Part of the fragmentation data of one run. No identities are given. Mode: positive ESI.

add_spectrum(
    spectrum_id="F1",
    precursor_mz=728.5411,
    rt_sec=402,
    mz_array=np.array([728.5499, 710.5941, 587.5325, 566.5560, 548.5413, 530.5280, 364.2845, 363.2801, 282.2806, 264.2686]),
    intensity_array=np.array([42, 100, 16, 6, 46, 13, 5, 5, 5, 44])
)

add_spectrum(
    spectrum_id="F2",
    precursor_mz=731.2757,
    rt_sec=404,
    mz_array=np.array([712.6201, 590.5416, 590.5169, 589.5228, 265.2662, 184.0755, 124.9991]),
    intensity_array=np.array([47, 48, 74, 74, 14, 100, 10])
)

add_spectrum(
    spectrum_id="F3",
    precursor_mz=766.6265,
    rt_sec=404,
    mz_array=np.array([625.5206, 339.2920, 184.0739]),
    intensity_array=np.array([100, 4, 27])
)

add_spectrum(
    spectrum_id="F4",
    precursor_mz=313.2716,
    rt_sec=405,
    mz_array=np.array([313.2746, 257.2553, 149.0246, 91.0573, 81.0732, 57.0723]),
    intensity_array=np.array([100, 13, 10, 20, 11, 4])
)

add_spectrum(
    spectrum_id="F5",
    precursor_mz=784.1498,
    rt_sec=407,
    mz_array=np.array([185.0774, 184.0736]),
    intensity_array=np.array([14, 100])
)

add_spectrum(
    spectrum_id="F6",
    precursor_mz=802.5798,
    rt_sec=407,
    mz_array=np.array([802.5908, 661.5569, 622.6136, 617.5566, 603.5416, 184.0784]),
    intensity_array=np.array([100, 8, 35, 8, 3, 8])
)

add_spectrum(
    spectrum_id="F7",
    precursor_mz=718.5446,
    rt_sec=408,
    mz_array=np.array([577.5202, 184.0737]),
    intensity_array=np.array([100, 30])
)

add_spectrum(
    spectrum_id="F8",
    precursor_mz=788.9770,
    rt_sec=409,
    mz_array=np.array([786.1039, 186.0774, 185.0758, 184.0733, 124.9998]),
    intensity_array=np.array([10, 18, 43, 100, 6])
)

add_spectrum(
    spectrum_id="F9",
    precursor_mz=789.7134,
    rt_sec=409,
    mz_array=np.array([787.1066, 187.0807, 186.0777, 185.0763, 184.0733, 124.9993]),
    intensity_array=np.array([6, 3, 30, 41, 100, 3])
)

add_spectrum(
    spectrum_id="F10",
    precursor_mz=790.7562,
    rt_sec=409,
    mz_array=np.array([788.1078, 605.5508, 187.0795, 186.0773, 185.0756, 184.0729]),
    intensity_array=np.array([5, 100, 7, 36, 33, 69])
)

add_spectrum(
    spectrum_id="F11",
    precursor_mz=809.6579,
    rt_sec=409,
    mz_array=np.array([809.6541, 791.6392, 750.5135, 626.5246, 625.5242, 604.5374, 184.0730, 124.9991]),
    intensity_array=np.array([100, 1, 9, 7, 1, 2, 34, 1])
)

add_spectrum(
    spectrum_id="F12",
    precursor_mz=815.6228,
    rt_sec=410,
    mz_array=np.array([815.6219, 813.6276, 813.6089, 797.6678, 630.5553, 187.0807, 186.0762, 185.0761, 184.0727, 124.9988]),
    intensity_array=np.array([100, 3, 4, 2, 4, 3, 8, 10, 21, 1])
)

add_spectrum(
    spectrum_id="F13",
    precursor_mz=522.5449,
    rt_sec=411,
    mz_array=np.array([504.5061, 492.5057, 284.2851, 283.2848, 282.2814, 266.2766, 265.2734, 264.2706, 253.2736, 252.2705]),
    intensity_array=np.array([16, 10, 5, 15, 6, 53, 100, 54, 10, 7])
)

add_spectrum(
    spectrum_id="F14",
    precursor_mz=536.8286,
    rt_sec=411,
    mz_array=np.array([520.1282, 519.1400, 504.1065, 503.1068, 415.0375, 341.0204, 326.9649, 299.0609, 281.0535, 147.0670]),
    intensity_array=np.array([13, 19, 14, 48, 29, 19, 31, 10, 100, 18])
)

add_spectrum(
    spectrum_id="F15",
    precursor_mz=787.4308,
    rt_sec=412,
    mz_array=np.array([785.1105, 185.0771, 184.0746, 125.0010]),
    intensity_array=np.array([7, 20, 100, 5])
)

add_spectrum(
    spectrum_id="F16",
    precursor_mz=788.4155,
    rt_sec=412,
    mz_array=np.array([786.1075, 186.0785, 185.0773, 184.0744, 125.0010]),
    intensity_array=np.array([4, 8, 26, 100, 4])
)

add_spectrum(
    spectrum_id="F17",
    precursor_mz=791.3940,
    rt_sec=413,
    mz_array=np.array([788.5986, 606.5557, 605.5525, 186.0776, 185.0782, 184.0733]),
    intensity_array=np.array([4, 100, 20, 4, 6, 14])
)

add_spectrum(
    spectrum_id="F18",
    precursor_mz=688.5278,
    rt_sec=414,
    mz_array=np.array([688.5344, 547.5119, 390.2763, 378.2751, 364.2631, 335.2583, 325.2766, 313.2698, 311.2589, 299.2600]),
    intensity_array=np.array([100, 11, 7, 19, 11, 10, 8, 8, 18, 13])
)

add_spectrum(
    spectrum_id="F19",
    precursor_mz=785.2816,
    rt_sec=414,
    mz_array=np.array([782.1534, 774.6030, 604.5576, 184.0735, 125.0005]),
    intensity_array=np.array([4, 22, 4, 100, 6])
)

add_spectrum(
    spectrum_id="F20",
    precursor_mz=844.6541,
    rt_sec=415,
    mz_array=np.array([786.6028, 703.5663, 184.0737]),
    intensity_array=np.array([100, 29, 17])
)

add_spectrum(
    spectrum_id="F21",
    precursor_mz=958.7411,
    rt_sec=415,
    mz_array=np.array([958.7355, 941.7094, 923.6995, 905.6856, 659.4547, 631.4962, 629.4756, 613.4802, 293.2129, 275.2023]),
    intensity_array=np.array([100, 9, 36, 3, 30, 45, 3, 3, 18, 2])
)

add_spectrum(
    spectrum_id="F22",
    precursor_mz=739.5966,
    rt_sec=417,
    mz_array=np.array([721.5345, 598.5270, 485.2856, 484.2836, 379.2810, 378.2772, 362.2777, 361.2744, 280.3006, 203.1806]),
    intensity_array=np.array([9, 48, 8, 6, 49, 62, 100, 89, 7, 6])
)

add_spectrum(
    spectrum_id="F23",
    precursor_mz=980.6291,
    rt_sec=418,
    mz_array=np.array([980.6276, 786.6011, 184.0725]),
    intensity_array=np.array([19, 100, 11])
)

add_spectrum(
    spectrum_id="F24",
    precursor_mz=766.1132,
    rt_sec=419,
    mz_array=np.array([723.4962, 627.5311, 625.5281, 624.5441, 604.5494, 576.5112, 388.2901, 378.2766, 361.2702, 184.0735]),
    intensity_array=np.array([88, 25, 33, 66, 32, 32, 65, 64, 100, 57])
)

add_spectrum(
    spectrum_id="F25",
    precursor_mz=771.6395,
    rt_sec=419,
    mz_array=np.array([630.5511, 629.5460, 628.5414, 627.5355, 342.3103, 341.3070, 184.0739]),
    intensity_array=np.array([100, 18, 17, 7, 4, 5, 21])
)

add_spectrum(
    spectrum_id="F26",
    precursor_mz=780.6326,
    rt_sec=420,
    mz_array=np.array([762.6257, 721.5113, 639.5425, 630.5554, 611.5395, 600.5742, 586.5199, 582.5688, 264.2690, 184.0735]),
    intensity_array=np.array([57, 12, 100, 31, 26, 27, 16, 24, 29, 59])
)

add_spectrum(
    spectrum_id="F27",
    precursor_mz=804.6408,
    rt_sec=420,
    mz_array=np.array([804.6313, 746.6078, 663.5729, 624.5666, 619.5664, 605.5544, 507.3668, 184.0747]),
    intensity_array=np.array([41, 100, 7, 4, 27, 12, 4, 21])
)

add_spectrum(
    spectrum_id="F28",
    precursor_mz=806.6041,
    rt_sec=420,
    mz_array=np.array([806.5959, 788.6432, 763.4639, 748.6105, 665.5538, 651.5585, 626.5860, 621.5894, 607.5394, 184.0737]),
    intensity_array=np.array([100, 4, 5, 5, 15, 1, 3, 2, 2, 17])
)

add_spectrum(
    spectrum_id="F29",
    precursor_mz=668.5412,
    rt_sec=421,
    mz_array=np.array([668.5411, 633.5259, 549.5001, 549.4671, 547.4728, 423.3188, 371.2843, 353.2642, 337.2742, 165.0911]),
    intensity_array=np.array([76, 9, 6, 6, 100, 5, 8, 11, 8, 8])
)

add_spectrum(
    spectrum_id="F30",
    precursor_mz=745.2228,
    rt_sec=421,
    mz_array=np.array([604.5386, 603.5378, 184.0742]),
    intensity_array=np.array([32, 100, 5])
)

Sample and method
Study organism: Homo sapiens/Rattus norvegicus
Study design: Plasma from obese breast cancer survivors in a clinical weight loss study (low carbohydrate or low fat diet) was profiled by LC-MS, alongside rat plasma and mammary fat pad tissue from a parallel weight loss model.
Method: QTOF positive mode
Project: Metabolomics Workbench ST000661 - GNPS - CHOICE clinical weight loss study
